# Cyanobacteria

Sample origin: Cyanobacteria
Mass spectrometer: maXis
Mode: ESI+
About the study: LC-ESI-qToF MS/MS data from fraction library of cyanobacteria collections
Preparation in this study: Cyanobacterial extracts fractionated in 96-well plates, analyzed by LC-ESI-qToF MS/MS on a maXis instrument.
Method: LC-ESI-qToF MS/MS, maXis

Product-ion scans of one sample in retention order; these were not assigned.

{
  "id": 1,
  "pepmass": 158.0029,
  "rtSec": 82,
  "mz": [97.9578, 97.9945, 98.0967, 106.9996, 107.9957, 108.9950, 109.0594, 116.0048, 116.9768, 116.9994, 121.0183, 123.9922, 124.9746, 125.0087, 133.9819, 134.9772, 137.0012, 141.9619, 142.9824, 146.0056, 147.0045, 151.0477],
  "intensity": [10.8, 19.7, 9.2, 59.6, 11.9, 7.6, 6.6, 100.0, 11.5, 7.3, 8.6, 8.9, 10.2, 27.0, 8.2, 8.6, 35.8, 7.2, 8.0, 26.9, 8.5, 6.9]
}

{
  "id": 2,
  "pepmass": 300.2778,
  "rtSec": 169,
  "mz": [161.0978, 162.9687, 169.0954, 203.9367, 209.1510, 220.0985, 223.0289, 223.0957, 235.1678, 240.9855, 241.1019, 241.9928, 244.2085, 258.1013, 260.0780, 263.0684, 263.3040, 263.7377, 264.2350, 292.2700, 297.9112, 300.2767],
  "intensity": [4.6, 4.9, 4.9, 5.1, 7.3, 9.4, 4.6, 6.5, 7.0, 6.0, 5.2, 8.2, 5.2, 4.9, 5.0, 5.7, 5.1, 5.1, 5.9, 4.6, 4.9, 100.0]
}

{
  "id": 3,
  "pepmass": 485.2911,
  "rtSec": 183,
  "mz": [177.1080, 178.0548, 190.1049, 201.1300, 263.1333, 273.1217, 278.9680, 302.1485, 303.1492, 319.7617, 379.8693, 406.3923, 407.1630, 413.2612, 428.5244, 430.2948, 443.8329, 466.3170, 470.2857, 471.3006, 482.2280, 483.3387],
  "intensity": [38.8, 29.0, 28.3, 34.2, 28.3, 31.6, 38.2, 34.9, 28.3, 32.9, 38.8, 29.6, 33.5, 86.2, 35.5, 30.9, 30.3, 77.6, 100.0, 34.2, 31.6, 37.5]
}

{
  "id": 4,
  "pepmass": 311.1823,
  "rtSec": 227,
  "mz": [112.1259, 136.9956, 137.0201, 137.0958, 139.0298, 169.0594, 171.1256, 200.0279, 213.7617, 219.1436, 221.1505, 222.1534, 254.0949, 261.1466, 263.1576, 270.2807, 276.1666, 279.1592, 295.1629, 297.1220, 299.9522, 311.1838],
  "intensity": [5.4, 4.9, 23.9, 5.4, 5.8, 6.4, 5.5, 4.9, 4.9, 6.1, 46.3, 10.9, 6.1, 6.5, 13.0, 4.9, 5.0, 7.9, 7.6, 5.3, 6.4, 100.0]
}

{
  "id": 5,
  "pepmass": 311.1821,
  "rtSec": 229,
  "mz": [137.0201, 140.9821, 165.1232, 167.1421, 177.1212, 193.1161, 205.1181, 221.1523, 222.1549, 239.1618, 245.1490, 261.1487, 262.1495, 263.1642, 263.2043, 270.9552, 279.1570, 287.1517, 293.1691, 309.1353, 309.2334, 311.1827],
  "intensity": [43.7, 5.4, 5.3, 5.0, 4.4, 5.0, 4.4, 30.3, 10.3, 8.3, 4.5, 16.4, 7.0, 16.4, 5.6, 5.0, 5.4, 6.1, 7.6, 5.3, 4.5, 100.0]
}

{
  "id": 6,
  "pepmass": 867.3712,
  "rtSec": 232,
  "mz": [327.1564, 340.8725, 366.8056, 417.1017, 435.1868, 437.1871, 449.2112, 453.1653, 453.2657, 454.1708, 454.7967, 455.1681, 507.7977, 509.1261, 660.7316, 692.3442, 707.8475, 720.6773, 767.1833, 792.7458, 827.7957, 865.4061],
  "intensity": [5.6, 8.9, 5.5, 7.5, 5.6, 6.1, 6.1, 100.0, 7.0, 37.7, 6.4, 17.7, 6.4, 6.6, 6.4, 7.2, 5.9, 6.1, 6.7, 5.6, 5.6, 5.8]
}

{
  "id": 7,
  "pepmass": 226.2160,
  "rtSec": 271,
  "mz": [139.0715, 140.0143, 142.0446, 143.9964, 148.0536, 148.9462, 158.0466, 164.0629, 170.0747, 170.1500, 171.0859, 182.0789, 183.0255, 184.9639, 189.0902, 193.9737, 200.9796, 202.9709, 207.9835, 211.0459, 216.0483, 226.2151],
  "intensity": [7.1, 6.5, 9.0, 6.5, 8.1, 6.5, 7.2, 7.1, 7.6, 6.5, 7.4, 7.1, 7.5, 12.1, 6.8, 6.8, 8.1, 8.7, 6.9, 10.3, 6.8, 100.0]
}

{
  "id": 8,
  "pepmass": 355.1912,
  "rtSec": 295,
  "mz": [149.0573, 211.9642, 238.1292, 243.0935, 257.9450, 267.1681, 268.1384, 277.1394, 287.0302, 288.9250, 292.9342, 293.9024, 309.1528, 325.1840, 335.1611, 336.2515, 341.7776, 352.2699, 355.1898],
  "intensity": [5.5, 5.5, 5.2, 6.8, 9.0, 5.7, 7.5, 5.5, 6.5, 6.3, 5.6, 5.5, 6.5, 17.4, 5.2, 5.5, 7.7, 5.7, 100.0]
}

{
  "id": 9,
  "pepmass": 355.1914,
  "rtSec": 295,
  "mz": [108.0973, 196.9882, 197.0748, 197.1363, 214.0732, 215.0616, 275.1419, 277.1395, 288.9220, 292.8969, 307.7443, 313.1834, 315.1519, 316.8962, 319.2318, 325.1827, 326.1836, 327.1750, 328.1514, 332.3107, 353.2538, 355.1909],
  "intensity": [4.1, 4.2, 3.6, 4.3, 4.1, 5.2, 3.5, 6.9, 6.0, 4.1, 4.3, 5.2, 4.2, 3.9, 3.8, 12.2, 4.9, 4.1, 5.2, 4.0, 4.4, 100.0]
}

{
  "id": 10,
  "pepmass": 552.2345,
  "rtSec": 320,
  "mz": [105.0727, 164.0685, 211.0321, 242.0819, 293.1658, 302.1044, 303.1096, 337.0672, 339.0633, 352.0868, 369.0585, 378.0645, 379.0743, 444.9739, 447.0251, 451.3615, 507.2154, 520.2149, 534.2246, 550.1932, 550.2812, 552.2332],
  "intensity": [6.8, 12.5, 6.3, 9.5, 7.7, 11.7, 8.2, 9.6, 9.0, 7.0, 8.6, 6.8, 7.2, 10.5, 6.3, 7.0, 8.5, 6.8, 28.1, 20.6, 6.1, 100.0]
}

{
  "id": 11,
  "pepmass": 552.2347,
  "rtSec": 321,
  "mz": [135.0562, 164.0700, 181.1461, 190.0801, 200.0756, 242.0763, 337.0667, 338.0767, 354.0614, 378.0747, 392.0778, 418.1150, 432.1286, 482.5381, 502.1938, 504.1988, 506.4851, 517.2695, 526.9791, 534.2218, 550.1934, 552.2313],
  "intensity": [8.1, 8.1, 7.8, 9.0, 8.5, 7.8, 12.1, 10.2, 8.5, 13.1, 9.3, 8.5, 7.9, 10.2, 14.7, 7.9, 8.6, 10.5, 10.4, 30.1, 33.7, 100.0]
}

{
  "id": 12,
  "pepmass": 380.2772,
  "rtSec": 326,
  "mz": [206.1142, 207.1178, 245.0923, 252.1531, 263.1360, 263.1713, 279.1923, 280.1969, 281.1389, 281.1987, 283.1521, 295.1587, 299.1537, 301.1743, 302.1747, 304.1819, 313.1648, 330.2388, 331.1784, 362.2649, 363.2649, 380.2752],
  "intensity": [14.5, 12.5, 5.3, 5.6, 17.8, 5.6, 100.0, 10.7, 14.0, 12.5, 5.4, 24.4, 10.2, 8.0, 7.8, 5.8, 20.4, 20.2, 10.7, 38.1, 11.8, 31.3]
}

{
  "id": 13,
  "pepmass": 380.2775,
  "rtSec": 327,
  "mz": [151.0380, 197.1025, 206.1133, 220.1374, 228.0655, 235.1652, 263.1305, 279.1936, 280.1942, 281.1960, 295.1563, 301.1667, 313.1713, 330.2371, 332.1887, 332.2480, 348.2478, 362.2664, 363.2708, 364.2682, 365.1703, 380.2756],
  "intensity": [4.5, 4.7, 22.8, 5.8, 5.2, 7.5, 10.6, 100.0, 14.3, 6.1, 17.0, 10.0, 12.3, 15.5, 4.5, 6.9, 7.9, 35.9, 6.2, 7.2, 6.3, 49.1]
}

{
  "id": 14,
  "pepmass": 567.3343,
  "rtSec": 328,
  "mz": [193.0691, 233.0944, 235.1144, 275.0688, 275.1096, 278.1008, 279.1030, 280.1071, 297.1137, 298.1175, 311.1299, 312.1287, 313.1318, 320.1266, 329.1415, 331.1466, 342.1508, 344.1302, 535.3074, 536.3063, 565.3439, 567.3334],
  "intensity": [6.6, 10.8, 14.4, 10.9, 6.5, 8.9, 31.8, 17.5, 36.9, 8.6, 14.9, 9.8, 11.1, 6.7, 31.2, 7.5, 7.7, 7.8, 34.5, 10.2, 13.5, 100.0]
}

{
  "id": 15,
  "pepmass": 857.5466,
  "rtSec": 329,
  "mz": [263.1383, 301.1753, 302.1786, 343.1006, 361.1111, 472.2404, 551.5095, 574.3452, 579.3600, 580.3649, 852.5411, 857.5461],
  "intensity": [3.1, 100.0, 20.1, 3.9, 6.6, 3.4, 3.1, 3.6, 10.1, 15.2, 3.3, 44.5]
}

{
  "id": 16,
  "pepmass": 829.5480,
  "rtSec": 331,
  "mz": [301.1748, 573.3432, 574.3475, 575.3495, 579.3600, 829.5519],
  "intensity": [22.2, 100.0, 30.7, 5.8, 14.3, 5.3]
}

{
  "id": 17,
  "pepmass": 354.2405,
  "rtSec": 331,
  "mz": [100.0790, 107.0897, 142.9883, 146.9959, 153.0012, 165.0309, 177.0363, 190.1102, 278.1473, 279.1920, 280.1069, 281.1454, 295.1552, 297.1143, 311.1349, 312.1342, 312.1588, 315.1318, 329.1412, 331.1864, 352.2509, 354.2388],
  "intensity": [4.6, 6.4, 6.3, 4.5, 5.4, 5.2, 5.4, 5.9, 4.2, 100.0, 5.7, 4.4, 5.9, 7.7, 8.3, 4.9, 4.2, 4.6, 11.1, 5.0, 4.6, 61.3]
}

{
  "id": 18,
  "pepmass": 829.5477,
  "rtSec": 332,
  "mz": [301.1750, 490.6776, 541.3196, 569.2524, 573.3428, 573.4771, 574.3481, 574.4295, 575.3477, 577.3375, 579.3630, 592.3951],
  "intensity": [14.0, 3.7, 4.1, 3.2, 100.0, 3.2, 24.9, 4.7, 8.0, 4.3, 12.6, 3.7]
}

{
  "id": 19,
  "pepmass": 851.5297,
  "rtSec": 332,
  "mz": [269.1494, 301.1772, 302.1769, 317.1562, 331.1683, 343.1364, 357.1914, 421.1862, 482.2799, 494.2808, 573.3428, 574.3490, 577.3216, 579.3659, 580.3728, 592.3273, 595.3280, 627.3486, 642.2108, 692.2661, 809.0071, 851.5251],
  "intensity": [9.8, 100.0, 17.4, 8.8, 9.6, 10.2, 9.4, 10.0, 10.2, 10.6, 90.4, 27.4, 9.0, 11.2, 14.5, 10.6, 10.6, 15.1, 10.4, 9.0, 9.2, 51.5]
}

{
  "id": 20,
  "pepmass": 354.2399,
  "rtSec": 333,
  "mz": [80.0833, 195.0619, 234.1129, 279.1926, 282.1123, 311.1288, 313.1681, 329.1368, 334.1696, 354.2379],
  "intensity": [3.2, 3.2, 3.1, 100.0, 3.8, 8.5, 4.2, 7.9, 3.4, 50.3]
}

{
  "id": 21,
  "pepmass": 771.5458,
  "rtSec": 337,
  "mz": [122.0976, 199.0907, 206.1151, 220.1425, 226.9479, 240.0972, 301.1716, 364.2228, 364.2665, 380.2783, 381.2779, 396.2492, 397.2540, 398.2625, 399.2690, 414.2581, 415.2586, 480.3134, 595.0070, 693.3638, 696.7693, 746.8545],
  "intensity": [7.2, 11.4, 11.6, 9.2, 8.8, 7.1, 7.2, 8.2, 7.2, 31.2, 16.1, 100.0, 37.8, 62.4, 10.4, 43.2, 28.0, 9.5, 9.8, 7.7, 8.0, 7.6]
}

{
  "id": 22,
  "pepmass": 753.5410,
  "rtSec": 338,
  "mz": [122.0978, 207.1150, 231.0837, 240.1043, 254.1111, 346.2175, 362.2624, 363.2679, 364.2229, 364.2832, 366.2832, 380.2756, 381.2878, 396.2505, 397.2520, 398.2643, 412.2257, 414.2631, 415.2621, 415.2910, 495.0688, 550.8124],
  "intensity": [6.3, 6.0, 11.9, 11.8, 8.2, 6.2, 41.2, 11.3, 8.9, 8.5, 5.9, 27.5, 10.6, 100.0, 29.4, 21.5, 15.8, 21.5, 16.2, 10.2, 8.9, 6.0]
}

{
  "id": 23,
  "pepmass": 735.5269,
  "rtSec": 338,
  "mz": [206.1117, 223.9807, 301.1142, 301.1639, 303.2350, 330.2350, 362.2632, 363.2617, 363.7963, 364.2805, 365.2867, 374.1758, 380.2766, 381.2834, 396.2499, 397.2534, 398.2635, 399.2637, 420.2330, 611.0485, 658.3167, 669.4258],
  "intensity": [7.4, 3.9, 4.4, 3.5, 3.9, 6.6, 23.3, 5.9, 4.7, 14.6, 6.8, 4.2, 13.4, 4.5, 100.0, 31.1, 17.7, 9.7, 3.7, 3.4, 3.8, 3.5]
}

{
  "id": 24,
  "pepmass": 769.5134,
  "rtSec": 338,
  "mz": [212.8919, 229.0942, 240.0997, 240.1260, 244.1397, 282.1510, 362.2597, 380.2751, 381.2799, 396.1055, 396.2491, 397.2533, 398.2637, 399.2689, 400.2773, 412.2278, 414.2597, 415.2675, 513.0897, 517.2095, 538.3696, 565.7382],
  "intensity": [4.8, 3.2, 7.0, 4.1, 3.1, 3.7, 5.4, 13.5, 5.1, 3.7, 100.0, 37.5, 16.7, 5.4, 3.1, 5.1, 30.3, 6.1, 3.6, 3.4, 5.2, 3.6]
}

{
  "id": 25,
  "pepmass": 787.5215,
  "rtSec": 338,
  "mz": [122.0956, 199.0955, 217.1118, 231.0836, 232.1408, 240.0925, 254.1291, 339.1327, 364.2178, 366.2365, 369.1762, 396.2496, 396.3234, 396.3511, 397.2514, 398.2658, 412.2242, 412.2661, 414.2568, 415.2670, 447.2220, 699.7104],
  "intensity": [9.3, 22.3, 6.6, 6.6, 8.4, 6.8, 6.8, 7.2, 6.5, 16.0, 6.8, 100.0, 7.7, 7.4, 28.4, 25.0, 12.1, 6.6, 43.6, 11.4, 6.6, 6.4]
}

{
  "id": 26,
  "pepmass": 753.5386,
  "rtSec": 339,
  "mz": [179.1397, 199.0959, 205.1008, 228.1014, 254.1120, 289.2325, 330.2365, 362.2654, 364.2237, 364.2736, 365.2216, 365.2825, 380.2762, 381.2830, 396.2506, 397.2548, 398.2636, 412.2308, 414.2605, 415.2668, 416.2973, 590.8069],
  "intensity": [5.8, 8.2, 5.7, 6.0, 8.6, 5.8, 8.6, 36.3, 9.8, 14.3, 7.9, 11.4, 18.3, 8.1, 100.0, 32.0, 14.6, 8.8, 61.8, 17.7, 6.1, 5.7]
}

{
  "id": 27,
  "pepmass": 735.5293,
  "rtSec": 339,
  "mz": [132.0944, 210.1077, 266.1180, 301.1743, 330.2376, 362.2640, 363.2690, 364.2796, 378.2479, 380.2759, 381.2778, 396.2488, 397.2545, 398.2653, 399.2711, 423.7086, 537.7239],
  "intensity": [3.2, 3.4, 3.4, 4.4, 5.7, 35.2, 11.5, 7.2, 3.0, 14.8, 4.6, 100.0, 34.9, 17.6, 4.2, 3.1, 3.1]
}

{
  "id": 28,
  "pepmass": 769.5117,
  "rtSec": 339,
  "mz": [189.1727, 199.0930, 206.1138, 210.1184, 272.1288, 330.2389, 342.2452, 363.2709, 376.2597, 380.2766, 381.2761, 396.2508, 397.2533, 398.2638, 399.2740, 413.2436, 414.2587, 414.8610, 415.2635, 430.2499, 468.8898, 606.3939],
  "intensity": [4.7, 6.7, 4.6, 5.2, 6.8, 5.6, 6.0, 5.6, 5.9, 25.7, 6.6, 100.0, 34.7, 22.0, 8.9, 5.3, 28.6, 5.7, 12.6, 5.8, 6.4, 4.8]
}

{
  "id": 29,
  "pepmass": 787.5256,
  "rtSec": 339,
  "mz": [149.0242, 194.1128, 212.1175, 240.1004, 280.8823, 301.1742, 319.1600, 331.1754, 364.2220, 375.2858, 392.2650, 396.2487, 397.2511, 398.2593, 399.2680, 400.2704, 414.2622, 415.2632, 418.3017, 637.3071, 655.3503, 727.0442],
  "intensity": [5.5, 6.2, 5.8, 6.4, 5.3, 7.9, 5.3, 5.5, 10.7, 6.7, 5.2, 100.0, 27.3, 17.7, 6.3, 5.5, 30.5, 9.9, 6.3, 6.5, 5.8, 5.2]
}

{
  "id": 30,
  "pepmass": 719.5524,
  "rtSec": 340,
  "mz": [109.0449, 164.1168, 206.1113, 218.1279, 263.1359, 301.1717, 310.2697, 330.2469, 332.2573, 348.2540, 362.2657, 363.2675, 364.2820, 378.2102, 378.2433, 380.2768, 381.2856, 384.3896, 396.2564, 404.2959, 459.1407, 575.0936],
  "intensity": [7.0, 9.4, 19.3, 7.8, 6.4, 10.7, 8.4, 15.6, 7.3, 7.3, 100.0, 27.8, 16.0, 6.7, 6.8, 91.3, 20.1, 6.6, 16.3, 7.7, 8.8, 9.0]
}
